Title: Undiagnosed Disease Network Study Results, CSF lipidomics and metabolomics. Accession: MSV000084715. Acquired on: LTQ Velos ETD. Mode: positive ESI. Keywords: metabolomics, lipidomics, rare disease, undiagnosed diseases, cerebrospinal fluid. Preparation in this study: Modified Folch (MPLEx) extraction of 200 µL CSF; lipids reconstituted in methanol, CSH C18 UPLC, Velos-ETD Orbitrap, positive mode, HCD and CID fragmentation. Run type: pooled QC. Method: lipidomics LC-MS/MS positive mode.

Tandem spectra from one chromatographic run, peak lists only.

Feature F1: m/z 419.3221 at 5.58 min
peak_mz,Intensity
133.085,4.4
134.091,4.0
150.086,2.4
162.111,21.9
163.118,45.0
190.084,5.8
190.107,2.0
191.091,90.9
191.112,2.5
192.097,100.0
208.117,3.2
209.123,65.3
372.311,4.0
373.317,7.5

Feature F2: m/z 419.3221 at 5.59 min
peak_mz,Intensity
162.134,3.0
163.132,5.3
190.106,2.0
191.098,14.7
192.081,12.5
208.239,12.7
209.126,100.0
372.349,7.4
373.309,9.6
400.319,18.2
401.294,28.2

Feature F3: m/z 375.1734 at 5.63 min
peak_mz,Intensity
263.048,47.0
319.111,100.0
375.174,61.1

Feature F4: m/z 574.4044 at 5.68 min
peak_mz,Intensity
177.194,2.6
365.128,2.3
416.230,7.2
487.412,3.4
497.471,5.0
507.554,2.3
514.268,2.5
520.350,2.9
521.465,2.2
524.661,6.2
525.520,2.2
538.770,2.6
539.401,6.7
555.828,8.5
556.491,100.0
557.429,54.5
565.452,3.7
566.468,2.2

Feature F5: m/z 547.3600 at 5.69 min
peak_mz,Intensity
475.170,7.5
486.656,2.6
487.419,8.8
529.279,15.0
530.358,9.7
538.204,100.0
538.900,25.7

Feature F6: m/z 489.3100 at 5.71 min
peak_mz,Intensity
122.015,2.6
263.041,2.8
272.306,2.5
319.109,6.3
320.113,10.0
321.118,13.7
327.778,2.5
341.829,2.9
375.173,7.6
376.177,57.2
377.180,100.0
412.805,2.4
416.488,2.9
432.240,6.2
433.243,19.9

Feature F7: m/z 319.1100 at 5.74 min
peak_mz,Intensity
215.144,11.7
233.155,40.0
259.207,4.2
263.048,100.0
273.223,2.3
283.207,2.7
301.218,16.6
319.111,67.8

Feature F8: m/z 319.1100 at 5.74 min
peak_mz,Intensity
215.166,3.5
231.212,2.7
233.174,65.2
245.160,2.9
259.249,5.4
263.075,100.0
273.246,4.6
283.214,4.7
301.189,56.7
301.913,2.5

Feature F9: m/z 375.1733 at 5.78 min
peak_mz,Intensity
263.048,46.5
319.111,100.0
375.174,60.1

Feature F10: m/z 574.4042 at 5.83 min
peak_mz,Intensity
230.037,4.5
306.105,5.4
355.338,4.0
383.366,4.3
416.458,6.0
419.493,11.7
451.514,27.8
452.432,25.6
484.408,7.7
486.495,4.4
487.275,11.8
488.360,5.2
497.395,20.9
502.997,9.3
507.551,4.0
511.385,6.0
514.253,8.5
515.213,6.4
516.388,8.6
538.389,6.7
539.322,27.7
542.418,9.1
548.456,6.3
555.083,7.0
556.395,100.0
557.440,78.7
565.150,13.3
566.153,15.0

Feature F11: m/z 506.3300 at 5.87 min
peak_mz,Intensity
121.002,4.7
127.878,4.6
179.033,4.6
185.855,4.8
215.801,4.4
231.270,4.7
261.097,4.0
343.948,4.9
375.173,7.3
376.177,46.8
377.179,81.2
432.240,29.6
433.243,100.0
435.269,5.3
488.954,8.6
489.305,61.2

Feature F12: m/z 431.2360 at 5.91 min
peak_mz,Intensity
263.048,16.7
319.111,77.5
375.174,100.0

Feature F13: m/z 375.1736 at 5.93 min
peak_mz,Intensity
263.048,46.2
319.111,100.0
375.174,60.9

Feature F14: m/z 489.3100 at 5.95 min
peak_mz,Intensity
359.234,2.0
376.167,8.3
377.173,8.3
431.205,5.4
432.270,51.5
433.214,95.9
433.826,3.3
471.351,95.4
472.317,100.0

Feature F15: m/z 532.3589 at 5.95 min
peak_mz,Intensity
403.227,2.4
431.231,23.1
487.305,98.8
487.912,2.5
514.394,2.3
515.381,100.0

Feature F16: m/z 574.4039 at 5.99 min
peak_mz,Intensity
225.064,4.3
273.171,3.9
341.340,3.4
443.142,3.6
444.279,6.4
459.266,4.9
467.007,5.2
479.366,3.8
481.057,100.0
481.818,23.3
482.428,3.7
487.413,4.2
488.263,6.4
489.553,3.7
493.326,3.2
497.388,9.5
502.977,5.9
515.088,7.1
516.306,7.5
517.275,4.2
526.253,6.1
539.377,13.3
541.314,3.7
542.354,7.4
544.213,4.0
555.276,6.0
556.445,25.3
557.453,27.7

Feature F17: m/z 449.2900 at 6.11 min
peak_mz,Intensity
141.184,2.0
290.078,2.2
291.177,2.5
389.171,3.1
393.060,100.0
393.675,2.0
431.270,14.4
432.230,2.9

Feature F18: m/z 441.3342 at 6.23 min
peak_mz,Intensity
209.025,9.1
221.140,7.3
237.227,10.2
253.260,11.8
255.209,7.7
309.215,8.1
311.177,22.1
315.212,42.0
333.982,59.9
334.766,37.2
337.329,6.8
341.220,8.0
349.177,11.8
351.164,8.0
353.242,18.8
367.203,11.9
381.184,60.4
383.275,27.8
391.864,8.2
395.487,14.9
397.204,15.9
399.204,8.4
405.288,17.7
409.332,68.5
411.418,8.5
423.185,100.0
424.234,25.4
432.925,30.8

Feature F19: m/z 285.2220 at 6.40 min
peak_mz,Intensity
123.105,3.2
135.098,4.9
159.088,5.4
161.122,5.6
163.150,25.5
173.145,4.0
175.227,6.9
177.111,5.1
187.217,6.8
189.150,4.4
191.123,6.1
197.130,6.2
199.166,4.1
201.141,8.0
203.156,4.1
205.237,6.1
211.194,8.1
213.245,4.3
215.195,15.9
217.191,3.6
225.140,12.7
227.177,13.0
229.148,37.8
239.221,4.8
241.225,8.0
243.203,56.3
257.222,34.0
267.194,100.0

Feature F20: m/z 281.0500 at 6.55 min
peak_mz,Intensity
123.133,9.7
137.123,6.3
179.185,5.4
181.214,5.5
193.240,6.8
205.163,6.5
206.104,4.9
207.102,8.7
211.153,6.0
221.172,24.7
223.244,13.3
235.187,9.7
239.159,9.9
245.197,21.2
249.312,6.0
253.268,8.3
263.198,100.0
264.265,9.9

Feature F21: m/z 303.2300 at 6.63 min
peak_mz,Intensity
123.097,2.3
151.110,2.5
163.177,2.0
179.106,4.7
181.140,3.2
193.109,4.6
201.152,2.0
205.143,2.4
215.166,8.3
227.138,2.0
229.155,3.5
233.205,3.1
243.191,7.2
245.199,11.1
247.168,5.0
257.238,14.8
259.243,3.4
261.210,4.8
267.237,8.2
275.227,7.6
285.180,100.0

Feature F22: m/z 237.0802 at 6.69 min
peak_mz,Intensity
95.097,2.2
109.124,8.2
113.095,2.1
125.118,3.9
134.994,3.4
137.156,5.0
138.133,4.2
145.181,3.7
149.155,2.4
153.114,4.8
161.196,4.5
167.160,3.0
173.170,2.6
175.209,2.4
177.195,15.6
179.146,13.8
181.198,4.9
191.196,11.2
195.051,10.9
201.209,5.4
205.184,4.1
209.172,7.2
219.157,100.0
220.210,6.2

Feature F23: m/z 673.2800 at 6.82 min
peak_mz,Intensity
198.993,2.6
331.088,7.1
387.151,15.5
505.097,12.1
561.160,81.5
617.222,100.0
673.286,34.7

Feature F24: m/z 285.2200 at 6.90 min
peak_mz,Intensity
121.120,3.3
135.068,11.0
137.117,3.9
147.125,3.7
151.159,3.7
159.062,3.8
161.075,9.7
163.178,5.0
173.151,3.6
175.152,5.8
177.163,3.7
187.157,6.5
189.184,6.0
197.176,4.0
201.166,8.5
203.228,3.6
211.165,5.2
213.257,3.5
215.158,9.1
225.214,14.3
227.281,10.8
229.136,25.0
241.250,6.1
243.194,40.6
253.246,6.0
257.221,35.6
267.211,61.8
285.222,100.0

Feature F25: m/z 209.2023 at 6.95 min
peak_mz,Intensity
109.141,4.2
113.021,5.9
121.111,13.9
124.160,12.6
125.136,2.5
133.031,4.8
135.012,7.2
147.110,2.9
149.083,32.6
151.109,9.6
152.187,21.2
153.084,19.6
167.122,41.6
167.913,2.3
173.201,6.2
177.213,3.1
181.063,9.0
182.182,32.0
191.116,100.0

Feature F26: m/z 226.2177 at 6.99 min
peak_mz,Intensity
69.093,4.5
72.039,4.7
86.106,89.7
100.105,100.0
101.127,2.9
111.147,4.5
123.083,16.3
126.103,3.5
127.116,4.6
136.134,3.0
138.104,3.1
165.090,3.3
166.114,43.1
167.137,69.6
168.166,20.1
169.207,10.6
180.203,10.2
184.209,10.2
190.239,5.2
193.063,3.7
198.220,5.8
208.101,58.3
209.260,24.9

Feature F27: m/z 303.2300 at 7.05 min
peak_mz,Intensity
135.068,6.7
161.186,2.0
177.173,6.3
179.148,2.8
189.220,2.7
195.145,16.9
201.152,2.7
215.237,4.4
229.190,3.5
233.169,2.4
243.210,8.9
245.167,23.8
247.241,4.7
257.226,15.4
259.230,3.2
261.271,3.7
267.215,6.8
275.249,25.1
285.203,100.0

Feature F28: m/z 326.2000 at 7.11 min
peak_mz,Intensity
115.086,3.1
183.157,2.5
267.205,100.0
268.201,3.3
285.107,11.8
308.292,2.1

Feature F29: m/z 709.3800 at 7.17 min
peak_mz,Intensity
99.985,15.9
181.022,19.2
184.074,100.0
256.101,17.7
327.857,17.4
409.154,25.8
481.177,62.8
619.209,20.4
649.364,53.4
651.307,27.4
653.185,32.0
665.661,88.2

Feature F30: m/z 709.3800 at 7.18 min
peak_mz,Intensity
365.077,8.9
480.355,11.2
481.273,45.7
577.393,9.5
579.399,9.7
593.542,8.9
605.715,16.1
620.397,9.1
624.313,10.9
633.370,18.0
648.768,24.1
649.450,50.0
650.560,25.1
651.392,57.2
653.411,30.8
663.556,9.2
665.433,50.7
666.377,13.6
667.447,8.9
671.026,17.7
673.486,13.4
677.525,12.3
679.346,18.4
690.109,11.6
691.461,100.0
692.537,40.3
700.415,12.9
701.082,9.1
